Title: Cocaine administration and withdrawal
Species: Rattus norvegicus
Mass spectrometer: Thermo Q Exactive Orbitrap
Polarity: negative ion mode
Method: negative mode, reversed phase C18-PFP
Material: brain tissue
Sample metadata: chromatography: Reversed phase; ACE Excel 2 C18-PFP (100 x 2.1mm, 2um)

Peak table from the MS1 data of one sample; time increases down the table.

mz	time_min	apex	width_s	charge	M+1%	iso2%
460.5	5.60	1.5e4	12	-	-	-
675.5	5.60	1.4e4	2	-	-	-
954.8	5.60	1.4e4	9	-	-	-
784.9	5.60	1.2e4	3	-	-	-
771.1	5.60	1.1e4	6	-	-	-
407.4	5.60	1.1e4	9	-	-	-
827.8	5.60	9.3e3	4	-	-	-
694.5	5.60	9.2e3	3	-	-	-
524.3	5.60	8.5e3	3	-	-	-
626.1	5.60	8.3e3	5	-	-	-
682.8	5.60	7.3e3	3	-	-	-
441.8	5.60	7.2e3	3	-	-	-
948.1	5.60	6.6e3	4	-	-	-
930.4	5.61	3.5e4	3	-	-	-
904.6	5.61	3.0e4	2	-	-	-
928.4	5.61	2.7e4	3	1	79	-
810.8	5.61	2.5e4	2	-	-	-
732.6	5.61	2.2e4	3	-	-	-
423.4	5.61	2.1e4	3	-	-	-
169.1	5.61	1.7e4	2	-	-	-
263.3	5.61	1.4e4	1	-	-	-
507.4	5.61	1.4e4	2	-	-	-
225.3	5.61	1.3e4	2	-	-	-
487.3	5.61	1.1e4	3	-	-	-
264.2	5.61	1.1e4	2	-	-	-
945.1	5.61	1.1e4	3	-	-	-
653.5	5.61	8.1e3	2	-	-	-
96.9	5.61	7.6e3	4	-	-	-
717.6	5.62	3.6e4	7	-	-	-
367.3	5.62	3.2e4	3	-	-	-
897.3	5.62	3.1e4	5	-	-	-
690.4	5.62	2.8e4	2	-	-	-
914.5	5.62	2.7e4	2	-	-	-
688.5	5.62	2.6e4	6	-	-	-
354.8	5.62	2.3e4	5	-	-	-
612.3	5.62	2.1e4	3	-	-	-
89.0	5.62	1.9e4	2	-	-	-
804.6	5.62	1.9e4	3	-	-	-
373.0	5.62	1.9e4	2	-	-	-
629.4	5.62	1.7e4	3	-	-	-
519.6	5.62	1.7e4	2	-	-	-
842.3	5.62	1.4e4	3	-	-	-
686.3	5.62	1.3e4	3	-	-	-
703.9	5.62	1.3e4	6	-	-	-
424.4	5.62	1.3e4	5	-	-	-
893.3	5.62	1.2e4	6	-	-	-
799.7	5.62	1.2e4	3	-	-	-
800.6	5.62	1.2e4	2	1	66	-
527.6	5.62	1.1e4	3	-	-	-
342.2	5.62	9.9e3	3	-	-	-
838.6	5.62	9.8e3	4	-	-	-
708.6	5.62	8.1e3	2	-	-	-
165.1	5.62	6.4e3	12	-	-	-
911.6	5.62	3.6e4	3	-	-	-
870.3	5.62	2.8e4	5	-	-	-
592.1	5.62	2.8e4	3	-	-	-
577.8	5.62	1.8e4	4	-	-	-
919.2	5.62	1.7e4	6	-	-	-
925.0	5.62	1.6e4	2	-	-	-
798.7	5.62	1.3e4	7	-	-	-
927.4	5.62	1.3e4	2	-	-	-
355.7	5.62	9.4e3	4	-	-	-
441.2	5.62	9.2e3	7	-	-	-
416.0	5.62	9.1e3	2	-	-	-
785.7	5.62	8.8e3	4	-	-	-
419.6	5.62	6.3e3	4	-	-	-
931.6	5.63	2.8e4	10	-	-	-
806.5	5.63	1.5e4	4	-	-	-
791.8	5.63	1.5e4	2	-	-	-
811.7	5.63	1.5e4	3	-	-	-
578.3	5.63	1.2e4	3	1	42	-
794.6	5.63	1.0e4	3	-	-	-
201.2	5.63	9.6e3	3	-	-	-
520.5	5.63	9.4e3	4	-	-	-
678.4	5.63	9.3e3	3	-	-	-
594.7	5.63	8.1e3	3	-	-	-
914.2	5.64	3.6e4	2	-	-	-
959.1	5.64	2.1e4	4	-	-	-
360.5	5.64	1.5e4	7	-	-	-
661.7	5.64	1.4e4	2	-	-	-
733.7	5.64	8.9e3	2	1	45	-
348.2	5.64	8.8e3	2	-	-	-
712.6	5.64	8.5e3	2	-	-	-
752.8	5.64	7.4e3	2	-	-	-
927.1	5.64	7.1e3	4	-	-	-
520.7	5.64	6.9e3	6	-	-	-
609.9	5.64	6.7e3	3	-	-	-
684.7	5.64	6.6e3	8	-	-	-
803.5	5.64	6.4e3	3	-	-	-
821.8	5.64	2.7e4	4	-	-	-
691.5	5.64	2.2e4	4	-	-	-
917.2	5.64	1.8e4	5	-	-	-
946.2	5.64	1.2e4	3	-	-	-
922.0	5.64	1.1e4	4	-	-	-
205.1	5.64	9.3e3	3	-	-	-
276.3	5.64	9.2e3	3	-	-	-
455.4	5.64	8.7e3	4	-	-	-
376.3	5.64	8.3e3	2	-	-	-
643.5	5.64	8.1e3	2	-	-	-
502.3	5.64	6.2e3	2	-	-	-
